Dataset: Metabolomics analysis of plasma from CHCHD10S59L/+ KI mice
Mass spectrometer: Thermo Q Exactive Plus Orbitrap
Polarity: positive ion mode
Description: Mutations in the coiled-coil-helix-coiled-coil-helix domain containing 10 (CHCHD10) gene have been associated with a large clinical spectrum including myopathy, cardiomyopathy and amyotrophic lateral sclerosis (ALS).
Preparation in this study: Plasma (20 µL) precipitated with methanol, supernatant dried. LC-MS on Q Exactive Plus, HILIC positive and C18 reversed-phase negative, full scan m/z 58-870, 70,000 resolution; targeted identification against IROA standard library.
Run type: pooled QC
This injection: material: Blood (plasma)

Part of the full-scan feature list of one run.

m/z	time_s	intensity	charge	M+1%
566.310	690	7.2e5	1	30
666.400	690	4.5e5	-	-
496.341	691	7.5e5	1	30
152.071	691	5.8e5	-	-
464.242	691	5.1e5	1	24
504.828	691	5.9e5	2	66
450.261	691	3.7e5	1	28
178.087	691	3.5e5	-	-
204.124	692	2.4e6	1	11
144.102	692	2.1e6	-	-
114.067	692	1.0e6	-	-
138.055	692	8.9e5	1	6
158.118	692	7.6e5	1	7
160.134	692	6.2e5	-	-
223.989	692	6.0e5	-	-
170.118	692	5.6e5	-	-
173.092	692	4.3e5	-	-
111.056	692	3.8e5	-	-
113.071	692	3.6e5	-	-
81.045	692	3.4e5	-	-
186.957	692	3.4e5	-	-
216.064	693	9.2e5	1	6
70.066	694	4.9e5	-	-
496.341	695	1.1e6	-	-
520.341	695	3.5e5	-	-
61.041	695	6.4e5	-	-
438.226	696	2.6e6	1	23
462.226	697	6.1e5	1	25
212.103	698	1.6e6	1	12
286.140	698	4.0e5	1	14
426.226	699	5.0e5	1	22
496.341	699	4.2e5	1	28
132.077	699	1.8e6	1	5
466.221	700	6.9e5	1	17
162.113	700	2.4e6	1	9
204.124	700	1.1e6	1	13
138.055	700	6.0e5	-	-
170.118	700	4.4e5	-	-
160.134	700	3.6e5	-	-
496.341	702	4.0e5	-	-
112.076	702	5.0e5	-	-
608.321	703	7.8e5	-	-
638.368	705	4.4e5	-	-
198.088	705	3.7e5	-	-
496.795	705	3.5e5	-	-
141.066	705	1.6e6	1	7
496.341	705	5.3e5	1	27
424.211	706	5.9e5	-	-
691.014	706	4.9e5	-	-
132.077	707	1.4e6	-	-
204.124	707	9.3e5	-	-
144.102	707	8.6e5	1	8
114.092	708	4.9e5	1	9
104.108	709	2.8e6	-	-
162.113	709	1.8e6	-	-
434.195	709	1.1e6	-	-
571.345	709	4.8e5	-	-
490.813	709	4.2e5	2	54
624.353	709	3.7e5	1	31
413.214	710	9.2e5	1	16
428.206	711	5.5e5	1	18
468.237	711	3.9e5	1	24
440.242	712	7.7e5	1	23
114.092	712	4.8e5	1	9
470.797	712	3.6e5	2	49
496.341	713	7.0e5	1	21
478.221	713	4.8e5	1	26
204.124	713	4.6e5	-	-
483.805	715	6.5e5	2	58
104.108	715	2.4e6	-	-
132.077	715	8.3e5	-	-
204.124	715	7.2e5	-	-
86.061	715	4.9e5	-	-
489.805	716	6.8e5	2	60
104.108	717	2.6e6	-	-
132.077	717	9.6e5	-	-
204.124	717	6.4e5	-	-
570.342	717	1.6e6	-	-
482.779	717	5.0e5	2	51
61.041	719	6.3e5	-	-
86.061	719	5.4e5	-	-
295.177	719	3.3e5	-	-
162.113	720	1.5e6	-	-
132.077	720	9.1e5	-	-
144.102	720	7.3e5	-	-
204.124	720	6.3e5	-	-
125.987	720	1.8e6	-	-
241.155	720	6.3e5	-	-
212.104	721	1.6e6	1	11
478.300	721	1.7e6	-	-
61.041	722	6.0e5	-	-
208.040	722	4.5e5	-	-
438.227	722	3.9e5	-	-
102.092	722	3.6e5	-	-
428.206	722	2.8e6	1	19
468.237	722	2.2e6	1	21
112.076	722	4.8e5	-	-
495.771	722	4.6e5	-	-
478.800	722	3.9e5	-	-
167.013	723	2.2e6	-	-
132.077	723	1.0e6	-	-
204.124	723	9.9e5	-	-
144.102	723	9.2e5	-	-
114.067	723	6.0e5	-	-
162.113	723	1.9e6	-	-
138.055	723	4.4e5	-	-
276.120	724	6.4e5	1	9
86.061	724	5.1e5	-	-
495.787	724	4.0e5	-	-
84.960	725	8.1e5	-	-
229.130	725	4.9e5	1	12
143.997	726	5.0e5	-	-
496.341	726	6.6e5	-	-
456.782	726	5.6e5	2	54
86.061	726	4.6e5	-	-
72.082	727	5.7e5	1	6
496.795	727	4.2e5	2	69
420.180	727	3.3e5	1	19
104.108	728	2.7e6	1	6
162.113	728	1.7e6	1	9
204.124	728	8.9e5	1	7
132.077	728	8.5e5	-	-
144.102	728	7.8e5	-	-
138.055	728	4.5e5	-	-
474.782	729	1.4e6	2	58
155.082	729	7.3e5	-	-
104.108	729	2.0e6	-	-
61.041	731	6.3e5	-	-
104.108	733	2.1e6	1	7
162.113	733	1.4e6	1	7
204.124	733	7.1e5	1	7
144.102	733	6.7e5	-	-
132.077	733	6.2e5	-	-
119.090	733	5.3e5	-	-
475.771	734	5.2e5	-	-
72.082	734	5.4e5	-	-
481.755	735	8.6e5	2	50
184.074	736	6.5e5	-	-
86.061	736	5.5e5	-	-
114.092	736	4.6e5	-	-
448.784	736	4.5e5	2	58
132.077	736	7.1e5	-	-
204.124	736	6.3e5	-	-
223.989	736	5.2e5	-	-
160.134	736	3.3e5	-	-
489.787	738	4.0e5	2	49
490.794	738	3.9e5	-	-
442.260	739	1.1e6	1	9
469.283	739	3.8e5	-	-
468.781	740	7.5e5	-	-
461.774	740	1.1e6	-	-
86.061	741	5.2e5	-	-
112.076	741	4.4e5	-	-
462.276	741	6.5e5	-	-
450.190	741	3.3e5	1	30
441.758	741	2.0e6	1	16
476.779	741	3.3e5	2	58
112.076	742	4.5e5	-	-
114.092	742	4.5e5	-	-
565.327	743	4.3e5	1	23
414.190	744	3.4e5	1	21
112.076	744	4.7e5	-	-
114.092	745	4.3e5	-	-
248.114	746	7.9e5	1	11
408.180	746	1.3e6	1	20
496.341	746	5.5e5	-	-
205.082	746	1.1e6	1	8
104.108	747	1.8e6	-	-
162.113	747	1.1e6	1	8
132.077	747	5.6e5	-	-
204.124	747	5.0e5	-	-
144.102	747	4.7e5	-	-
70.066	747	4.1e5	-	-
74.097	748	8.4e5	-	-
440.750	748	6.9e5	-	-
496.341	748	4.5e5	-	-
452.206	748	4.0e5	1	23
184.170	748	4.1e5	1	14
484.289	749	4.7e5	-	-
119.090	750	4.7e5	-	-
483.787	750	8.7e5	-	-
441.252	750	3.9e5	-	-
192.123	751	3.6e5	-	-
86.061	751	5.2e5	-	-
422.195	752	1.4e6	1	20
482.779	752	1.0e6	-	-
483.281	752	5.5e5	-	-
112.076	752	4.9e5	-	-
476.779	753	8.1e5	-	-
475.771	753	7.6e5	2	60
477.281	754	4.2e5	2	88
461.756	754	4.1e5	2	51
481.771	755	4.3e5	-	-
441.758	755	2.7e6	2	53
462.763	756	3.9e5	2	57
112.076	758	4.8e5	-	-
489.769	758	1.6e6	2	54
162.113	759	1.1e6	-	-
132.077	759	1.1e6	-	-
204.124	759	4.8e5	-	-
70.066	759	4.2e5	-	-
447.758	760	1.3e6	2	56
112.076	760	4.8e5	-	-
265.112	760	1.4e6	1	12
144.048	760	3.8e5	-	-
86.061	760	5.1e5	-	-
122.072	761	7.3e5	-	-
266.161	762	6.8e5	1	11
470.273	762	5.6e5	-	-
244.166	762	4.1e5	1	12
230.151	763	1.7e6	1	11
440.750	763	9.7e5	2	49
469.771	764	9.8e5	-	-
86.061	764	5.4e5	-	-
74.061	764	5.0e5	-	-
102.092	764	3.7e5	-	-
394.164	766	8.8e5	-	-
475.771	767	4.2e5	2	64
70.066	767	4.0e5	-	-
114.067	767	4.4e5	-	-
482.216	768	3.4e5	1	23
114.092	769	4.9e5	1	8
462.763	770	9.0e5	2	61
438.190	770	7.3e5	1	21
455.756	771	5.9e5	2	48
408.179	772	8.4e5	1	20
328.153	772	5.5e5	1	15
132.077	773	3.6e5	-	-
104.108	773	1.1e6	-	-
162.113	773	6.5e5	1	7
436.253	775	3.9e5	-	-
475.771	775	3.6e5	-	-
244.166	775	8.0e5	1	13
470.779	775	3.5e5	-	-
384.179	776	1.1e6	1	16
112.076	776	4.8e5	-	-
434.767	777	5.2e5	2	48
490.776	777	4.7e5	2	63
287.147	777	3.9e5	-	-
114.092	778	4.4e5	-	-
114.092	780	4.5e5	-	-
288.156	781	5.3e5	1	12
140.144	783	6.2e5	1	11
461.756	783	5.0e5	2	53
455.756	783	4.5e5	2	61
112.076	784	4.7e5	-	-
114.067	786	3.4e5	-	-
475.771	788	4.5e5	2	60
162.113	789	7.9e5	-	-
454.748	789	4.4e5	2	54
461.756	790	4.1e5	-	-
112.076	790	5.4e5	-	-
382.164	791	1.0e6	1	15
400.211	792	1.6e6	1	18
244.166	792	7.3e5	-	-
421.254	792	4.0e5	2	34
420.753	793	8.7e5	1	16
130.050	793	3.3e5	-	-
219.098	793	2.1e6	1	8
113.108	794	6.7e5	1	8
230.150	795	3.3e5	1	11
112.076	795	5.1e5	-	-
496.341	798	4.3e5	-	-
427.742	799	6.9e5	2	50
176.129	800	9.9e5	1	10
455.756	800	4.7e5	-	-
86.061	801	5.3e5	-	-
74.061	803	5.1e5	-	-
462.257	803	4.0e5	1	15
104.108	803	1.4e6	-	-
204.124	803	4.1e5	-	-
102.092	803	3.6e5	-	-
461.755	804	8.5e5	-	-
413.745	804	1.2e6	2	45
178.059	804	7.9e5	-	-
157.074	804	5.8e5	-	-
95.061	804	5.4e5	-	-
274.140	804	5.3e5	-	-
93.045	804	3.9e5	-	-
151.116	805	3.4e5	-	-
370.164	806	5.2e5	-	-
132.077	806	3.7e5	-	-
61.041	806	6.8e5	-	-
448.748	809	4.8e5	2	54
114.067	809	4.6e5	-	-
83.061	809	1.1e6	-	-
496.341	809	3.6e5	-	-
86.061	810	5.5e5	-	-
70.066	810	4.4e5	-	-
265.192	811	6.0e5	1	17
119.090	811	4.5e5	-	-
368.148	813	7.8e5	1	17
70.066	813	9.6e5	1	6
372.143	813	6.9e5	1	16
292.199	813	5.4e5	1	16
176.117	814	1.5e6	1	6
197.101	814	4.7e5	-	-
158.093	814	2.1e6	1	6
130.098	814	1.1e6	1	8
349.231	814	5.4e5	1	14
253.097	814	5.1e5	-	-
104.108	814	1.7e6	-	-
162.113	814	1.1e6	-	-
144.102	814	5.1e5	-	-
60.045	814	5.0e5	-	-
119.090	814	4.8e5	-	-
204.124	814	4.7e5	-	-
112.076	815	5.0e5	-	-
171.186	815	4.3e5	1	15
61.041	815	6.2e5	-	-
314.137	815	4.3e5	-	-
114.092	815	5.5e5	-	-
86.061	816	5.3e5	-	-
112.076	816	4.6e5	-	-
523.131	816	4.5e5	1	18
112.076	817	4.4e5	1	9
288.156	818	2.5e6	1	14
384.179	818	7.8e5	1	16
353.011	818	4.5e5	-	-
352.017	818	4.4e5	-	-
470.216	818	4.2e5	1	22
235.093	819	4.2e5	-	-
129.103	819	3.3e5	-	-
132.077	819	3.5e5	-	-
496.341	821	3.7e5	1	26
386.195	825	3.5e5	1	17
120.102	825	3.4e5	-	-
358.127	828	5.0e5	1	14
454.748	828	3.5e5	2	58
138.103	831	4.7e5	1	10
356.148	834	1.4e6	1	15
204.124	835	4.0e5	1	10
104.108	841	1.3e6	-	-
162.113	841	7.8e5	1	8
204.124	841	4.8e5	1	8
303.885	841	4.6e5	-	-
112.076	842	5.2e5	-	-
189.135	843	5.2e5	1	7
147.113	845	8.8e5	-	-
97.077	850	4.2e5	-	-
185.056	851	2.0e6	-	-
112.076	851	5.2e5	-	-
420.716	852	6.3e5	2	52
70.066	856	1.6e6	1	5
115.087	856	1.5e6	1	6
112.076	856	4.2e5	-	-
291.013	856	2.8e6	1	9
423.103	856	3.8e5	1	18
332.040	856	4.7e5	1	10
112.076	857	4.8e5	-	-
72.082	858	7.8e5	-	-
189.135	858	3.8e5	1	9
204.124	862	3.3e5	-	-
572.811	864	6.4e5	2	61
86.061	865	5.5e5	-	-
60.045	868	5.2e5	-	-
240.100	872	1.3e6	1	8
61.041	873	6.4e5	-	-
295.151	873	1.4e6	1	13
203.140	873	7.1e5	1	9
104.108	873	5.4e5	-	-
112.076	874	5.5e5	-	-
316.224	875	3.5e5	1	14
74.061	876	4.6e5	-	-
112.076	876	5.8e5	1	10
129.103	876	1.3e6	1	8
102.092	877	4.2e5	1	8
148.110	877	4.2e5	-	-
175.119	877	5.0e5	-	-
112.076	877	5.8e5	-	-
204.135	879	3.5e5	-	-
86.061	880	5.2e5	-	-
114.092	880	4.6e5	-	-
256.095	880	1.3e6	-	-
558.796	880	1.3e6	2	59
70.066	880	4.4e5	1	6
112.076	885	5.3e5	-	-
60.045	888	4.2e5	-	-
104.108	891	8.3e5	-	-
162.113	891	5.8e5	-	-
303.885	891	3.8e5	-	-
86.061	894	5.5e5	-	-
112.076	896	5.4e5	-	-
309.166	897	1.9e6	1	14
124.087	900	2.0e6	1	8
191.139	900	1.5e6	1	8
60.045	900	5.0e5	-	-
70.066	901	4.2e5	-	-
362.232	903	3.3e5	2	43
132.077	907	7.4e5	-	-
102.092	908	3.4e5	-	-
184.170	910	3.6e5	-	-
100.076	916	3.3e5	-	-
187.072	923	2.0e6	1	8
124.087	930	3.9e5	-	-
212.105	931	4.5e5	1	7
124.087	931	3.9e5	-	-
74.061	936	5.2e5	-	-
404.176	937	9.4e5	1	21
396.264	942	3.7e5	2	44
